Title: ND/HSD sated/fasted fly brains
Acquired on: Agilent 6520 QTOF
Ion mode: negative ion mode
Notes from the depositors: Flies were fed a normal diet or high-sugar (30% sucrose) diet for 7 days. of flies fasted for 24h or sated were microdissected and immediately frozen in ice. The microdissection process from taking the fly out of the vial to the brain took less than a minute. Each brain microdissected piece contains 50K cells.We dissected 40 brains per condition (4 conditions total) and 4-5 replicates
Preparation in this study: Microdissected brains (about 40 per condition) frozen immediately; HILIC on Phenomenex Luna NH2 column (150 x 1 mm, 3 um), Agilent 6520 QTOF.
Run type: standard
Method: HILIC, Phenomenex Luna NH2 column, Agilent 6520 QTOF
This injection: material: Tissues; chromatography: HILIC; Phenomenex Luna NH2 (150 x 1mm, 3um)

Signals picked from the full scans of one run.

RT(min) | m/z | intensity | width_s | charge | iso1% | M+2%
10.62 | 156.950 | 1.3e3 | 25 | - | - | -
10.62 | 188.941 | 1.1e3 | 28 | - | - | -
10.62 | 217.071 | 9.0e2 | 39 | - | - | -
10.62 | 131.008 | 6.1e2 | 21 | - | - | -
10.64 | 325.015 | 6.5e2 | 38 | - | - | -
10.66 | 283.262 | 1.1e3 | 14 | - | - | -
10.66 | 138.942 | 1.0e3 | 14 | - | - | -
10.67 | 254.958 | 9.5e2 | 15 | - | - | -
10.69 | 208.937 | 8.1e2 | 7 | - | - | -
10.69 | 198.963 | 6.8e2 | 20 | - | - | -
10.71 | 146.986 | 8.2e2 | 23 | - | - | -
10.72 | 364.888 | 8.2e2 | 89 | - | - | -
10.72 | 352.862 | 6.6e2 | 8 | - | - | -
10.74 | 247.043 | 1.3e3 | 29 | - | - | -
10.81 | 210.920 | 9.6e2 | 17 | - | - | -
10.81 | 336.898 | 7.2e2 | 23 | - | - | -
10.84 | 270.881 | 7.2e2 | 7 | - | - | -
10.84 | 192.903 | 7.0e2 | 25 | - | - | -
10.84 | 214.145 | 6.1e2 | 17 | - | - | -
10.86 | 283.263 | 1.2e3 | 79 | - | - | -
10.86 | 208.934 | 1.1e3 | 55 | - | - | -
10.86 | 155.948 | 1.1e3 | 15 | - | - | -
10.87 | 233.045 | 6.5e2 | 14 | - | - | -
10.96 | 162.010 | 7.3e2 | 9 | - | - | -
10.97 | 233.924 | 1.1e3 | 82 | - | - | -
10.97 | 258.919 | 6.5e2 | 10 | - | - | -
10.99 | 278.927 | 7.4e2 | 13 | - | - | -
11.02 | 1030.012 | 9.1e2 | 69 | - | - | -
11.02 | 230.999 | 6.9e2 | 8 | - | - | -
11.04 | 254.956 | 9.1e2 | 9 | - | - | -
11.04 | 204.914 | 8.6e2 | 10 | - | - | -
11.04 | 115.077 | 7.1e2 | 17 | - | - | -
11.12 | 210.922 | 8.9e2 | 14 | - | - | -
11.14 | 984.001 | 6.1e2 | 9 | - | - | -
11.17 | 235.181 | 6.4e2 | 23 | - | - | -
11.19 | 288.908 | 1.2e3 | 37 | - | - | -
11.19 | 249.030 | 7.5e2 | 7 | - | - | -
11.21 | 156.988 | 1.0e3 | 35 | - | - | -
11.22 | 233.044 | 8.6e2 | 21 | - | - | -
11.24 | 258.920 | 8.9e2 | 9 | - | - | -
11.24 | 336.895 | 7.5e2 | 6 | - | - | -
11.24 | 146.987 | 7.2e2 | 6 | - | - | -
11.26 | 234.922 | 1.3e3 | 13 | - | - | -
11.26 | 156.950 | 1.3e3 | 17 | - | - | -
11.26 | 171.137 | 1.1e3 | 30 | - | - | -
11.27 | 1030.021 | 6.6e2 | 17 | - | - | -
11.29 | 285.100 | 9.4e2 | 45 | - | - | -
11.31 | 310.900 | 8.5e2 | 10 | - | - | -
11.32 | 121.030 | 7.9e2 | 9 | - | - | -
11.32 | 192.901 | 7.0e2 | 19 | - | - | -
11.36 | 177.038 | 6.1e2 | 8 | - | - | -
11.37 | 210.917 | 9.8e2 | 11 | - | - | -
11.39 | 247.042 | 8.7e2 | 10 | - | - | -
11.41 | 132.937 | 1.2e3 | 32 | - | - | -
11.44 | 155.946 | 9.5e2 | 26 | - | - | -
11.47 | 258.922 | 8.1e2 | 19 | - | - | -
11.47 | 352.860 | 7.4e2 | 24 | - | - | -
11.49 | 193.052 | 7.0e2 | 32 | - | - | -
11.49 | 246.897 | 6.2e2 | 9 | - | - | -
11.51 | 171.138 | 1.1e3 | 23 | - | - | -
11.52 | 1030.011 | 1.1e3 | 29 | - | - | -
11.52 | 984.003 | 6.1e2 | 32 | - | - | -
11.56 | 124.964 | 1.0e3 | 22 | - | - | -
11.56 | 257.044 | 7.0e2 | 14 | - | - | -
11.57 | 216.921 | 7.7e2 | 5 | - | - | -
11.57 | 210.922 | 6.7e2 | 5 | - | - | -
11.57 | 208.072 | 6.4e2 | 13 | - | - | -
11.59 | 286.906 | 1.8e3 | 8 | - | - | -
11.59 | 120.037 | 7.6e2 | 33 | - | - | -
11.59 | 214.935 | 7.6e2 | 6 | - | - | -
11.59 | 135.970 | 6.9e2 | 26 | - | - | -
11.61 | 246.899 | 1.2e3 | 5 | - | - | -
11.61 | 155.947 | 9.4e2 | 28 | - | - | -
11.61 | 132.934 | 7.0e2 | 11 | - | - | -
11.61 | 233.042 | 6.5e2 | 9 | - | - | -
11.62 | 247.044 | 9.6e2 | 7 | - | - | -
11.62 | 180.939 | 8.5e2 | 9 | - | - | -
11.64 | 204.912 | 1.6e3 | 34 | - | - | -
11.64 | 344.861 | 6.8e2 | 14 | - | - | -
11.66 | 230.924 | 1.6e3 | 48 | - | - | -
11.66 | 158.949 | 9.3e2 | 30 | - | - | -
11.69 | 304.860 | 7.5e2 | 10 | - | - | -
11.69 | 156.985 | 7.4e2 | 27 | - | - | -
11.72 | 310.881 | 1.2e3 | 8 | - | - | -
11.72 | 212.957 | 8.7e2 | 13 | - | - | -
11.72 | 304.866 | 7.7e2 | 12 | - | - | -
11.72 | 248.893 | 7.3e2 | 11 | - | - | -
11.72 | 238.896 | 6.3e2 | 12 | - | - | -
11.74 | 278.929 | 1.5e3 | 15 | - | - | -
11.74 | 152.938 | 1.2e3 | 29 | - | - | -
11.77 | 231.005 | 8.6e2 | 18 | - | - | -
11.79 | 216.923 | 6.4e2 | 5 | - | - | -
11.81 | 244.906 | 9.8e2 | 28 | - | - | -
11.81 | 354.858 | 9.0e2 | 35 | - | - | -
11.81 | 314.927 | 6.1e2 | 11 | - | - | -
11.82 | 161.008 | 1.2e3 | 27 | - | - | -
11.82 | 174.956 | 9.4e2 | 24 | - | - | -
11.84 | 368.973 | 1.8e3 | 8 | - | - | -
11.84 | 416.844 | 1.0e3 | 12 | - | - | -
11.84 | 217.005 | 6.8e2 | 5 | - | - | -
11.84 | 313.004 | 6.5e2 | 16 | - | - | -
11.86 | 434.854 | 1.1e3 | 14 | - | - | -
11.86 | 263.008 | 1.1e3 | 8 | - | - | -
11.86 | 292.893 | 6.7e2 | 14 | - | - | -
11.87 | 156.955 | 1.7e3 | 7 | - | - | -
11.89 | 512.830 | 9.4e2 | 39 | - | - | -
11.89 | 384.945 | 8.8e2 | 7 | - | - | -
11.89 | 540.818 | 7.9e2 | 11 | - | - | -
11.91 | 340.990 | 6.8e2 | 12 | - | - | -
11.91 | 394.854 | 6.6e2 | 24 | - | - | -
11.92 | 164.964 | 1.4e3 | 13 | - | - | -
11.92 | 231.002 | 9.2e2 | 13 | - | - | -
11.92 | 392.861 | 8.7e2 | 22 | - | - | -
11.96 | 392.936 | 1.0e3 | 22 | - | - | -
11.96 | 127.000 | 7.5e2 | 14 | - | - | -
11.97 | 258.986 | 1.4e3 | 55 | - | - | -
11.97 | 310.881 | 1.3e3 | 6 | - | - | -
11.97 | 358.939 | 1.1e3 | 11 | - | - | -
11.97 | 562.803 | 6.9e2 | 20 | - | - | -
11.99 | 318.922 | 1.0e3 | 44 | - | - | -
11.99 | 368.895 | 9.4e2 | 19 | - | - | -
11.99 | 440.941 | 8.2e2 | 32 | - | - | -
11.99 | 386.934 | 7.6e2 | 17 | - | - | -
12.01 | 328.891 | 1.1e3 | 15 | - | - | -
12.01 | 427.006 | 1.1e3 | 16 | - | - | -
12.01 | 161.010 | 8.4e2 | 15 | - | - | -
12.01 | 534.813 | 7.4e2 | 18 | - | - | -
12.01 | 162.959 | 7.1e2 | 8 | - | - | -
12.02 | 434.947 | 1.4e3 | 46 | - | - | -
12.02 | 262.946 | 1.2e3 | 9 | - | - | -
12.02 | 336.903 | 1.1e3 | 8 | - | - | -
12.02 | 540.823 | 1.0e3 | 26 | - | - | -
12.02 | 220.946 | 6.9e2 | 9 | - | - | -
12.02 | 546.829 | 6.4e2 | 10 | - | - | -
12.02 | 474.937 | 6.1e2 | 19 | - | - | -
12.04 | 310.924 | 1.8e3 | 7 | - | - | -
12.04 | 450.975 | 1.4e3 | 20 | - | - | -
12.04 | 440.865 | 1.4e3 | 22 | - | - | -
12.04 | 336.962 | 9.9e2 | 22 | - | - | -
12.04 | 326.909 | 6.6e2 | 25 | - | - | -
12.06 | 387.024 | 1.8e3 | 43 | - | - | -
12.06 | 362.969 | 9.5e2 | 26 | - | - | -
12.06 | 556.795 | 8.0e2 | 17 | - | - | -
12.06 | 354.865 | 6.6e2 | 9 | - | - | -
12.07 | 340.988 | 8.8e2 | 43 | - | - | -
12.07 | 320.904 | 6.4e2 | 7 | - | - | -
12.09 | 304.934 | 1.3e3 | 46 | - | - | -
12.09 | 376.905 | 1.3e3 | 41 | - | - | -
12.09 | 824.723 | 7.7e2 | 30 | - | - | -
12.11 | 292.894 | 8.8e2 | 11 | - | - | -
12.11 | 522.808 | 6.9e2 | 18 | - | - | -
12.12 | 164.973 | 1.4e3 | 11 | - | - | -
12.14 | 344.950 | 1.3e3 | 9 | - | - | -
12.14 | 302.947 | 1.3e3 | 36 | - | - | -
12.14 | 177.984 | 1.3e3 | 73 | - | - | -
12.14 | 456.837 | 1.1e3 | 52 | - | - | -
12.14 | 328.894 | 1.0e3 | 46 | - | - | -
12.14 | 217.001 | 8.1e2 | 15 | - | - | -
12.14 | 247.981 | 6.3e2 | 24 | - | - | -
12.16 | 296.919 | 6.6e2 | 7 | - | - | -
12.17 | 232.928 | 1.7e3 | 7 | - | - | -
12.17 | 310.933 | 1.7e3 | 8 | - | - | -
12.17 | 392.863 | 9.1e2 | 22 | - | - | -
12.17 | 384.883 | 7.9e2 | 10 | - | - | -
12.17 | 362.888 | 7.5e2 | 5 | - | - | -
12.17 | 272.955 | 7.0e2 | 14 | - | - | -
12.17 | 546.821 | 6.8e2 | 10 | - | - | -
12.17 | 233.047 | 6.4e2 | 8 | - | - | -
12.19 | 434.855 | 1.2e3 | 45 | - | - | -
12.19 | 358.944 | 1.2e3 | 45 | - | - | -
12.19 | 214.935 | 8.5e2 | 18 | - | - | -
12.19 | 354.959 | 7.7e2 | 18 | - | - | -
12.21 | 440.864 | 1.4e3 | 11 | - | - | -
12.21 | 506.832 | 1.0e3 | 41 | - | - | -
12.21 | 450.835 | 8.8e2 | 10 | - | - | -
12.21 | 386.935 | 7.0e2 | 7 | - | - | -
12.22 | 278.932 | 1.2e3 | 16 | - | - | -
12.22 | 492.985 | 9.9e2 | 9 | - | - | -
12.22 | 384.945 | 8.5e2 | 6 | - | - | -
12.22 | 428.848 | 8.4e2 | 36 | - | - | -
12.24 | 354.860 | 1.0e3 | 17 | - | - | -
12.24 | 143.021 | 7.5e2 | 41 | - | - | -
12.24 | 396.965 | 6.6e2 | 9 | - | - | -
12.24 | 466.952 | 6.4e2 | 30 | - | - | -
12.26 | 204.914 | 1.2e3 | 19 | - | - | -
12.26 | 257.046 | 9.0e2 | 37 | - | - | -
12.26 | 136.964 | 6.7e2 | 13 | - | - | -
12.27 | 556.795 | 9.0e2 | 34 | - | - | -
12.27 | 330.993 | 7.3e2 | 19 | - | - | -
12.27 | 326.909 | 6.3e2 | 26 | - | - | -
12.27 | 288.903 | 6.2e2 | 10 | - | - | -
12.29 | 427.017 | 1.2e3 | 11 | - | - | -
12.29 | 162.965 | 1.0e3 | 23 | - | - | -
12.29 | 528.806 | 7.0e2 | 51 | - | - | -
12.29 | 285.101 | 6.9e2 | 29 | - | - | -
12.29 | 362.887 | 6.3e2 | 9 | - | - | -
12.31 | 238.958 | 1.2e3 | 53 | - | - | -
12.31 | 392.932 | 1.0e3 | 29 | - | - | -
12.32 | 450.830 | 8.4e2 | 12 | - | - | -
12.32 | 156.988 | 7.5e2 | 8 | - | - | -
12.34 | 262.945 | 1.6e3 | 21 | - | - | -
12.34 | 450.973 | 1.1e3 | 16 | - | - | -
12.34 | 336.959 | 9.6e2 | 33 | - | - | -
12.34 | 428.850 | 8.4e2 | 26 | - | - | -
12.34 | 178.976 | 7.1e2 | 6 | - | - | -
12.34 | 162.962 | 6.9e2 | 9 | - | - | -
12.36 | 344.955 | 1.0e3 | 8 | - | - | -
12.36 | 174.952 | 8.3e2 | 21 | - | - | -
12.36 | 231.006 | 6.3e2 | 6 | - | - | -
12.37 | 263.011 | 1.7e3 | 43 | - | - | -
12.37 | 161.010 | 9.3e2 | 30 | - | - | -
12.37 | 199.169 | 7.8e2 | 34 | - | - | -
12.37 | 218.975 | 6.4e2 | 22 | - | - | -
12.39 | 440.868 | 8.6e2 | 36 | - | - | -
12.41 | 246.898 | 1.7e3 | 81 | - | - | -
12.41 | 180.948 | 1.3e3 | 38 | - | - | -
12.41 | 220.942 | 6.5e2 | 13 | - | - | -
12.42 | 329.987 | 8.4e2 | 19 | - | - | -
12.42 | 612.797 | 7.5e2 | 27 | - | - | -
12.44 | 178.982 | 8.2e2 | 10 | - | - | -
12.44 | 238.901 | 7.5e2 | 25 | - | - | -
12.44 | 450.836 | 6.6e2 | 7 | - | - | -
12.46 | 310.934 | 1.6e3 | 7 | - | - | -
12.46 | 392.854 | 7.0e2 | 11 | - | - | -
12.46 | 522.809 | 6.3e2 | 12 | - | - | -
12.47 | 459.067 | 1.2e3 | 19 | - | - | -
12.47 | 304.938 | 9.2e2 | 15 | - | - | -
12.47 | 176.044 | 8.5e2 | 55 | - | - | -
12.49 | 384.949 | 7.0e2 | 16 | - | - | -
12.49 | 285.103 | 6.5e2 | 29 | - | - | -
12.49 | 481.052 | 6.3e2 | 7 | - | - | -
12.51 | 336.906 | 1.2e3 | 31 | - | - | -
12.52 | 416.843 | 1.1e3 | 57 | - | - | -
12.56 | 426.956 | 6.9e2 | 15 | - | - | -
12.57 | 263.012 | 1.2e3 | 15 | - | - | -
12.57 | 178.976 | 7.6e2 | 6 | - | - | -
12.57 | 380.923 | 6.0e2 | 10 | - | - | -
12.59 | 328.894 | 1.0e3 | 29 | - | - | -
12.59 | 152.938 | 9.5e2 | 13 | - | - | -
12.59 | 450.832 | 7.6e2 | 21 | - | - | -
12.61 | 310.929 | 1.8e3 | 16 | - | - | -
12.61 | 164.968 | 1.6e3 | 54 | - | - | -
12.61 | 222.929 | 1.4e3 | 71 | - | - | -
12.61 | 263.009 | 1.4e3 | 16 | - | - | -
12.61 | 392.865 | 9.7e2 | 7 | - | - | -
12.61 | 344.869 | 7.6e2 | 22 | - | - | -
12.61 | 983.995 | 7.3e2 | 21 | - | - | -
12.61 | 314.921 | 7.2e2 | 26 | - | - | -
12.61 | 238.899 | 7.2e2 | 17 | - | - | -
12.61 | 143.022 | 6.1e2 | 12 | - | - | -
12.62 | 286.904 | 1.5e3 | 23 | - | - | -
12.62 | 214.936 | 1.1e3 | 22 | - | - | -
12.62 | 183.002 | 9.5e2 | 8 | - | - | -
12.62 | 283.264 | 8.8e2 | 37 | - | - | -
12.62 | 304.931 | 7.7e2 | 6 | - | - | -
12.62 | 257.046 | 7.2e2 | 31 | - | - | -
12.62 | 216.921 | 6.8e2 | 29 | - | - | -
12.62 | 522.804 | 6.6e2 | 17 | - | - | -
12.64 | 258.984 | 1.4e3 | 15 | - | - | -
12.64 | 318.919 | 1.0e3 | 19 | - | - | -
12.64 | 220.944 | 8.7e2 | 10 | - | - | -
12.64 | 362.968 | 7.4e2 | 24 | - | - | -
12.64 | 288.900 | 7.1e2 | 14 | - | - | -
12.66 | 180.948 | 1.3e3 | 10 | - | - | -
12.66 | 354.858 | 8.8e2 | 19 | - | - | -
12.67 | 94.981 | 1.5e3 | 105 | - | - | -
12.67 | 174.953 | 1.1e3 | 16 | - | - | -
12.67 | 152.939 | 1.0e3 | 5 | - | - | -
12.67 | 344.863 | 8.1e2 | 27 | - | - | -
12.67 | 247.984 | 6.2e2 | 15 | - | - | -
12.69 | 98.952 | 1.7e3 | 114 | - | - | -
12.69 | 193.043 | 9.4e2 | 8 | - | - | -
12.69 | 285.096 | 8.3e2 | 11 | - | - | -
12.69 | 235.181 | 7.6e2 | 27 | - | - | -
12.69 | 217.000 | 7.1e2 | 16 | - | - | -
12.71 | 350.869 | 1.9e3 | 93 | - | - | -
12.71 | 143.107 | 8.4e2 | 29 | - | - | -
12.71 | 178.980 | 8.2e2 | 39 | - | - | -
12.72 | 302.944 | 7.3e2 | 10 | - | - | -
12.74 | 171.138 | 8.3e2 | 35 | - | - | -
12.74 | 956.965 | 7.8e2 | 10 | - | - | -
12.76 | 174.956 | 1.0e3 | 15 | - | - | -
12.76 | 99.006 | 8.7e2 | 69 | - | - | -
12.76 | 141.123 | 7.8e2 | 24 | - | - | -
12.77 | 288.964 | 6.2e2 | 10 | - | - | -
12.84 | 244.905 | 1.2e3 | 47 | - | - | -
12.84 | 368.836 | 6.2e2 | 8 | - | - | -
12.87 | 416.838 | 1.3e3 | 17 | - | - | -
12.89 | 222.928 | 1.0e3 | 40 | - | - | -
12.91 | 230.924 | 1.3e3 | 36 | - | - | -
12.91 | 180.944 | 1.1e3 | 13 | - | - | -
12.92 | 234.919 | 7.3e2 | 11 | - | - | -
12.92 | 288.904 | 7.0e2 | 9 | - | - | -
12.96 | 286.907 | 1.6e3 | 9 | - | - | -
12.96 | 310.926 | 8.8e2 | 7 | - | - | -
12.96 | 214.929 | 7.7e2 | 9 | - | - | -
12.97 | 310.880 | 1.7e3 | 52 | - | - | -
12.99 | 181.007 | 1.4e3 | 27 | - | - | -
12.99 | 174.951 | 1.3e3 | 14 | - | - | -
12.99 | 180.949 | 1.1e3 | 11 | - | - | -
13.01 | 164.968 | 1.3e3 | 15 | - | - | -
13.01 | 217.001 | 8.8e2 | 13 | - | - | -
13.01 | 238.902 | 7.7e2 | 16 | - | - | -
13.01 | 216.924 | 6.7e2 | 40 | - | - | -
13.02 | 120.037 | 1.1e3 | 14 | - | - | -
13.02 | 807.995 | 7.5e2 | 12 | - | - | -
13.02 | 967.999 | 6.5e2 | 13 | - | - | -
13.02 | 196.933 | 6.4e2 | 14 | - | - | -
13.04 | 233.923 | 7.2e2 | 16 | - | - | -
13.04 | 258.984 | 7.0e2 | 12 | - | - | -
13.06 | 216.919 | 6.7e2 | 20 | - | - | -
13.07 | 254.904 | 1.0e3 | 13 | - | - | -
13.07 | 285.099 | 6.7e2 | 39 | - | - | -
13.07 | 354.854 | 6.7e2 | 9 | - | - | -
13.09 | 176.928 | 1.6e3 | 127 | - | - | -
13.09 | 223.038 | 1.4e3 | 7 | - | - | -
13.09 | 302.867 | 6.1e2 | 9 | - | - | -
13.11 | 276.942 | 1.2e3 | 32 | - | - | -
13.11 | 177.983 | 8.1e2 | 14 | - | - | -
13.16 | 214.934 | 9.0e2 | 13 | - | - | -
13.17 | 416.844 | 9.4e2 | 7 | - | - | -
13.19 | 174.954 | 1.3e3 | 9 | - | - | -
13.19 | 101.024 | 1.1e3 | 21 | - | - | -
13.21 | 152.937 | 8.1e2 | 35 | - | - | -
13.22 | 220.890 | 7.6e2 | 15 | - | - | -
13.24 | 140.939 | 8.7e2 | 47 | - | - | -
13.24 | 416.838 | 6.4e2 | 6 | - | - | -
13.26 | 204.965 | 7.8e2 | 8 | - | - | -
13.26 | 314.920 | 6.1e2 | 12 | - | - | -
13.27 | 156.986 | 9.7e2 | 13 | - | - | -
13.29 | 238.899 | 1.0e3 | 36 | - | - | -
13.31 | 145.013 | 7.6e2 | 20 | - | - | -
13.32 | 174.950 | 1.4e3 | 7 | - | - | -
13.32 | 214.929 | 8.5e2 | 10 | - | - | -
13.32 | 227.201 | 6.4e2 | 45 | - | - | -
13.34 | 310.884 | 1.7e3 | 15 | - | - | -
13.34 | 204.967 | 1.1e3 | 13 | - | - | -
13.36 | 262.949 | 7.8e2 | 29 | - | - | -
13.36 | 158.947 | 7.7e2 | 14 | - | - | -
13.41 | 246.898 | 8.5e2 | 12 | - | - | -
13.41 | 270.881 | 7.5e2 | 17 | - | - | -
13.41 | 176.047 | 7.0e2 | 11 | - | - | -
13.41 | 262.953 | 6.8e2 | 12 | - | - | -
13.42 | 244.903 | 1.0e3 | 20 | - | - | -
13.44 | 352.864 | 8.7e2 | 28 | - | - | -
13.44 | 247.043 | 6.8e2 | 8 | - | - | -
13.46 | 283.264 | 1.0e3 | 88 | - | - | -
13.46 | 233.042 | 6.6e2 | 7 | - | - | -
13.49 | 1030.013 | 1.1e3 | 51 | - | - | -
13.49 | 246.901 | 8.9e2 | 27 | - | - | -
13.49 | 235.180 | 7.5e2 | 20 | - | - | -
13.51 | 134.972 | 1.7e3 | 38 | - | - | -
13.51 | 223.044 | 1.7e3 | 47 | - | - | -
13.51 | 171.138 | 1.1e3 | 54 | - | - | -
13.51 | 156.985 | 9.6e2 | 4 | - | - | -
13.51 | 180.939 | 8.5e2 | 7 | - | - | -
13.51 | 196.934 | 6.3e2 | 12 | - | - | -
13.51 | 192.953 | 6.1e2 | 15 | - | - | -
13.52 | 214.924 | 7.8e2 | 9 | - | - | -
13.54 | 164.969 | 7.0e2 | 20 | - | - | -
13.54 | 193.049 | 6.7e2 | 17 | - | - | -
13.57 | 294.903 | 9.1e2 | 10 | - | - | -
13.57 | 262.872 | 6.5e2 | 11 | - | - | -
13.61 | 292.896 | 1.2e3 | 34 | - | - | -
13.61 | 283.261 | 8.3e2 | 13 | - | - | -
13.64 | 199.169 | 6.2e2 | 7 | - | - | -
13.67 | 235.182 | 7.4e2 | 30 | - | - | -
13.67 | 180.946 | 7.2e2 | 8 | - | - | -
13.67 | 208.070 | 7.0e2 | 52 | - | - | -
13.69 | 336.902 | 1.0e3 | 39 | - | - | -
13.69 | 217.003 | 7.9e2 | 25 | - | - | -
13.71 | 210.919 | 1.3e3 | 8 | - | - | -
13.71 | 276.938 | 8.9e2 | 5 | - | - | -
13.71 | 163.027 | 8.1e2 | 9 | - | - | -
13.71 | 233.044 | 7.3e2 | 48 | - | - | -
13.74 | 255.234 | 1.3e3 | 14 | - | - | -
13.74 | 234.924 | 1.0e3 | 15 | - | - | -
13.74 | 115.077 | 7.9e2 | 9 | - | - | -
13.76 | 165.039 | 1.3e3 | 16 | - | - | -
13.76 | 181.005 | 7.0e2 | 11 | - | - | -
13.79 | 156.986 | 1.2e3 | 18 | - | - | -
13.79 | 258.921 | 1.1e3 | 32 | - | - | -
13.79 | 352.862 | 8.3e2 | 13 | - | - | -
13.79 | 238.900 | 8.2e2 | 20 | - | - | -
13.79 | 176.046 | 7.1e2 | 10 | - | - | -
13.79 | 161.012 | 6.9e2 | 8 | - | - | -
13.79 | 247.046 | 6.9e2 | 11 | - | - | -
13.81 | 176.044 | 1.1e3 | 51 | - | - | -
13.81 | 294.899 | 9.6e2 | 26 | - | - | -
13.81 | 212.909 | 6.5e2 | 5 | - | - | -
13.81 | 228.932 | 6.4e2 | 17 | - | - | -
13.82 | 310.888 | 1.2e3 | 8 | - | - | -
13.82 | 214.927 | 1.0e3 | 17 | - | - | -
13.82 | 192.956 | 9.7e2 | 10 | - | - | -
13.84 | 336.897 | 1.1e3 | 12 | - | - | -
13.84 | 152.937 | 7.4e2 | 48 | - | - | -
13.84 | 297.084 | 7.1e2 | 8 | - | - | -
13.84 | 196.919 | 6.2e2 | 15 | - | - | -
13.86 | 294.893 | 7.7e2 | 10 | - | - | -
13.86 | 244.904 | 6.3e2 | 19 | - | - | -
